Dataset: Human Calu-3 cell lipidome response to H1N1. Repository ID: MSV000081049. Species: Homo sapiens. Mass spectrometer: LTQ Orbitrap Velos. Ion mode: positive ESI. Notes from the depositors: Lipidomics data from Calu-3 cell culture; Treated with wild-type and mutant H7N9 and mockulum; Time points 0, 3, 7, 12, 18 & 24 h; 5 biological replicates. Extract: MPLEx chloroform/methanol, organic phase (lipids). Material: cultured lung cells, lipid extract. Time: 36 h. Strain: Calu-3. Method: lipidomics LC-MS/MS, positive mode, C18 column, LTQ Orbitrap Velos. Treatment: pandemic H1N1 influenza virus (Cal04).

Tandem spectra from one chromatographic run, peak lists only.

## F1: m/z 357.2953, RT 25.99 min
339.285|30
326.849|23
316.854|100
267.964|32
265.249|50
247.238|60
227.922|12
149.130|18
135.115|35
121.099|34
115.037|16
109.100|18
97.100|13
95.084|21

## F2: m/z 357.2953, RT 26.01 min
339.260|99
296.345|3
283.218|72
269.169|2
265.216|100
247.240|23
245.156|27
227.165|7
199.203|2
191.228|2
133.081|7
115.009|11

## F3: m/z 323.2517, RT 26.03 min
305.205|100
291.222|7
288.109|10
277.172|13
264.227|5
263.022|30
253.265|7
245.092|9
225.128|15
217.122|7
210.935|8
208.846|5
179.086|6
123.130|8

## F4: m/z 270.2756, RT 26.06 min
270.275|100
239.915|16
230.925|2
229.920|57
211.910|4
181.031|3
179.032|2
158.152|8

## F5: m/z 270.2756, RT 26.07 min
253.246|70
252.184|100
242.203|10
235.148|6
234.167|25
228.139|13
226.039|5
224.255|6
212.109|8
211.213|12
209.895|16
207.026|24
200.072|5
152.113|11

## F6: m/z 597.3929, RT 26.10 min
580.411|13
579.743|12
524.320|5
523.694|2
219.104|100

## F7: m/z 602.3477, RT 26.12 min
602.347|100
515.302|1
384.184|22
241.153|3
219.171|16
211.093|1
166.020|25

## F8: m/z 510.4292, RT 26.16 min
242.101|5
241.099|6
240.096|9
186.075|4
185.074|8
184.070|39
182.027|4
181.023|9
177.109|10
133.084|46
124.998|14
105.109|11
104.106|100
97.100|4

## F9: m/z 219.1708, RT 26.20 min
203.216|45
202.154|16
201.159|100
191.165|14
183.113|13
178.062|37
173.788|7
173.116|6
163.112|25
161.178|9
158.838|11
156.191|22
145.163|47
113.098|6

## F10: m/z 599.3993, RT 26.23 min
221.177|33
220.174|100
219.171|90
163.109|3

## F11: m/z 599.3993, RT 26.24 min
590.942|3
582.388|48
581.358|14
542.081|3
526.322|7
469.077|3
452.262|4
353.352|2
221.134|44
220.076|100
219.075|85
204.135|2

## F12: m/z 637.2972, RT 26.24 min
637.288|25
581.233|100
525.172|23
393.081|7
353.183|4
184.071|15

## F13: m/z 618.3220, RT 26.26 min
618.320|100
615.669|7
607.989|8
525.156|9
466.319|7
464.518|7
379.468|9
325.858|6
295.713|7
229.140|23
225.979|7
179.105|7
155.105|11
149.993|6

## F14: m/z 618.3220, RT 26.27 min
618.313|100
601.496|10
600.353|38
581.045|6
559.491|7
533.049|17
530.334|6
515.223|7
506.174|6
466.091|6
430.270|6
400.248|15
376.188|9
361.914|6

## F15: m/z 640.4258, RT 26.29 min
623.473|12
622.352|87
597.257|16
596.108|9
584.340|100
583.402|48
580.310|20
579.425|10
576.939|13
555.098|11
552.162|10
422.134|11
380.426|14
370.279|10

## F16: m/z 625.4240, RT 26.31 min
607.355|48
595.375|17
580.595|23
567.360|23
565.568|23
551.492|22
540.276|46
526.267|30
493.356|17
487.477|26
437.364|21
407.213|81
406.261|100
219.221|21

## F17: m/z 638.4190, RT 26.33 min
583.240|100
582.238|22
527.178|34
526.173|13
508.518|4
488.572|4
411.869|4
395.083|7
394.084|8
393.076|4
380.308|6
361.710|4
231.765|4
180.125|4

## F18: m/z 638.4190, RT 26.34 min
621.493|7
583.261|100
582.226|24
581.108|4
579.301|2
554.231|2
380.354|3

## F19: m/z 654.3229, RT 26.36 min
645.664|4
637.367|100
636.403|16
624.556|2
618.357|3
611.343|5
610.337|4
596.351|4
594.127|4
568.959|4
560.475|3
549.990|2
397.219|7
309.257|2

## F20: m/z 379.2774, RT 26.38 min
370.675|13
362.330|25
361.364|94
351.195|20
347.101|16
323.298|100
321.089|34
319.274|31
313.352|30
305.315|24
297.367|11
273.239|11
267.066|16
259.831|10

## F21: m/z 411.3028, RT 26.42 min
394.324|8
393.301|56
381.136|6
379.213|6
376.362|6
369.136|68
355.330|16
353.211|6
351.114|10
333.182|12
267.320|9
261.101|6
255.272|6
217.022|100

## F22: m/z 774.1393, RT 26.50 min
757.138|5
756.507|3
731.618|6
716.384|3
715.507|4
714.485|8
713.554|5
675.175|6
671.253|15
659.226|3
658.439|3
509.347|4
210.052|100
183.949|40

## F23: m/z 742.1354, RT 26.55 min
725.908|3
724.935|100
723.431|8
684.575|3
683.570|29
682.504|17
681.657|4
659.320|3
656.475|4
602.386|5
601.102|28
243.035|3
220.093|3
184.030|4

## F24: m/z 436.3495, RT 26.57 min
436.348|100
184.071|22
124.998|23
98.983|1

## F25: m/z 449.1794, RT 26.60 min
449.179|9
417.153|13
361.091|13
353.183|7
243.015|83
215.080|5
213.004|16
197.054|12
179.044|14
165.029|30
149.034|12
147.018|43
117.008|100
97.004|7

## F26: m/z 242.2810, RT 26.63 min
225.159|52
224.151|100
214.237|7
211.008|6
207.134|12
201.890|6
200.038|17
198.115|9
185.212|5
183.107|15
182.182|5
158.884|8
147.010|18
142.129|10

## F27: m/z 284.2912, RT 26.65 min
267.154|33
266.219|100
252.135|5
249.196|12
248.261|7
224.191|6
149.107|6
98.079|5

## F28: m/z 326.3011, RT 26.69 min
309.170|8
308.239|21
291.229|3
284.149|5
282.311|3
267.048|8
266.082|17
239.190|4
221.248|2
199.946|3
183.119|3
179.182|3
97.100|2
88.056|100

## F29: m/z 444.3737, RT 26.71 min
436.184|18
428.407|31
427.475|33
426.341|100
408.338|30
399.391|18
386.382|26
385.329|14
384.256|21
342.844|13
312.042|12
311.274|16
280.271|14
192.163|13

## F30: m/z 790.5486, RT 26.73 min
773.519|35
772.680|55
733.292|12
732.145|8
731.500|34
728.371|21
693.532|7
649.521|15
605.546|100
591.514|8
440.792|9
409.254|7
184.082|45
177.120|7

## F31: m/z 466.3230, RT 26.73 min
466.322|13
448.312|13
392.287|11
312.322|38
294.312|100
155.008|4

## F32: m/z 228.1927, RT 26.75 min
211.098|100
210.167|14
193.093|87
175.089|31
151.167|4
97.049|3

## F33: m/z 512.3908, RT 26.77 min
512.390|96
434.118|2
186.075|4
185.074|5
184.070|13
124.998|3
106.109|5
105.109|35
104.106|100

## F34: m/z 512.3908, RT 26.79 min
504.170|14
495.425|91
494.359|100
480.189|17
454.252|14
453.391|12
452.359|30
435.155|45
434.142|54
433.315|14
327.256|28
106.132|21
105.020|49
104.136|29

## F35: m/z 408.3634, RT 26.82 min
406.373|49
391.339|19
380.296|18
362.396|100
349.340|19
348.262|97
323.118|24
293.976|35
266.290|31
250.175|99
249.222|23
226.108|18
221.261|50
220.118|17

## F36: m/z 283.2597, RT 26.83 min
267.038|2
266.293|10
265.299|100
255.289|2
248.277|3
247.294|15
240.974|3
227.181|4
209.103|2
199.248|6
185.142|3
157.137|2
143.180|5

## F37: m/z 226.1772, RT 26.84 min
209.181|65
208.105|100
191.069|34
180.184|2
173.069|29
163.133|4

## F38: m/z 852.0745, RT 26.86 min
835.043|100
833.572|14
795.458|2
793.621|12
792.602|13
765.739|3
764.528|6
763.765|2
753.659|3
711.719|2
706.586|5
645.753|3
644.642|2
459.253|2

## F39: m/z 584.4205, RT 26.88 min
575.704|13
567.521|100
566.394|59
549.393|12
541.348|50
538.310|13
526.335|15
525.410|19
524.319|15
371.275|45
311.286|42
229.149|24
220.203|11
219.055|28

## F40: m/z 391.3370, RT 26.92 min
167.089|24
167.031|7
149.079|59
149.021|100
133.084|35
131.068|66
119.069|18
115.074|24
113.058|4
111.115|3
103.074|3
101.058|23
97.100|7
93.053|18

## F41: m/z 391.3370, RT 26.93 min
373.293|100
355.291|13
343.248|10
317.286|10
299.222|60
281.199|29
279.098|24
225.209|9
167.005|52
148.976|71
132.980|11
131.000|31
115.003|8
113.086|8

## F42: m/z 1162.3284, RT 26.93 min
1078.885|2
772.279|2
602.029|100
601.033|6
600.031|7
570.001|22
547.638|2
524.042|23
459.219|2
438.008|6
395.859|4
378.031|3
358.267|3
335.887|4

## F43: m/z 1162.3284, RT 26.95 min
1080.099|2
1079.258|20
658.209|100
657.272|12
656.144|7
602.066|61
601.087|9
600.265|4
570.117|8
524.157|5

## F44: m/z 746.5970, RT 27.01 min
738.145|4
729.645|16
728.655|15
711.524|4
690.504|4
686.481|6
683.199|4
661.401|5
605.591|17
587.204|4
547.433|11
357.132|4
184.965|4
184.011|100

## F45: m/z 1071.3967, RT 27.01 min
646.176|7
590.435|6
515.224|6
511.098|100
497.088|7
479.074|40
433.113|73
426.435|6
347.076|15
339.112|5
287.100|12
245.778|7
127.841|6
103.047|6

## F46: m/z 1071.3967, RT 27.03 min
1053.266|24
1039.478|10
1015.322|100
997.811|8
983.238|36
973.213|9
959.369|66
927.344|21
787.151|12
726.447|6
645.190|9
567.201|99
511.117|68
347.152|8

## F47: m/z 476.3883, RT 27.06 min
474.190|3
385.348|3
355.331|4
331.335|2
311.288|4
310.914|2
309.274|100
304.813|2
224.975|11
223.974|5
212.971|2
177.110|6
177.015|2
133.084|22

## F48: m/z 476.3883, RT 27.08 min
467.335|3
460.153|6
459.310|100
458.522|11

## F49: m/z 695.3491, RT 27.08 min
637.332|98
581.270|39
506.343|19
505.343|10
474.301|9
361.325|8
353.181|15
199.130|34
185.074|10
184.071|100
145.995|33
133.081|8
109.100|9
104.106|10

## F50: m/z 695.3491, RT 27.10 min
677.428|5
676.775|4
668.061|3
650.861|2
637.340|100
634.519|2
632.268|3
572.248|4
533.420|3

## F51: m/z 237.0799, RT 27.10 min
237.080|7
195.033|100
152.987|3
134.977|10
116.966|77

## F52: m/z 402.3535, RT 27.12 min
402.353|29
384.343|3
283.259|8
269.244|76
174.146|100
156.136|27
116.105|5
114.090|2
109.100|2
98.095|8
95.084|3

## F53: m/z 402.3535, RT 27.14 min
385.232|3
384.307|17
283.277|10
269.225|100
174.089|50
156.175|4

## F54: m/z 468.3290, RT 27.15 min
468.329|27
450.318|30
394.292|17
393.289|4
392.287|2
314.328|46
313.325|15
312.321|19
296.318|100
295.315|36
294.311|55

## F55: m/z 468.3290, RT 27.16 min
451.006|4
450.329|100
449.383|29
448.449|5
425.301|5
314.355|16
313.320|12
312.309|7

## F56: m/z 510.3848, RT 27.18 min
510.383|42
449.234|9
184.070|17
167.977|4
124.998|3
104.106|100

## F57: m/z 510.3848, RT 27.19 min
510.387|24
493.429|6
492.341|9
451.269|3
450.199|2
449.245|100
184.030|3
167.979|7
104.092|19

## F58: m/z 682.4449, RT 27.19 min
637.332|100
581.272|24
353.183|10
177.110|8
134.087|2
133.084|16
117.089|2
102.066|2

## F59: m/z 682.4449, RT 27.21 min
674.135|12
673.471|29
665.340|3
664.447|3
638.301|2
637.334|100
547.302|4

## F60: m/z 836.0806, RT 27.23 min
820.103|4
819.072|100
817.704|16
799.534|3
777.659|12
776.640|11
754.411|2
751.334|2
749.517|20
748.540|43
747.800|14
711.665|3
710.997|3
653.742|2
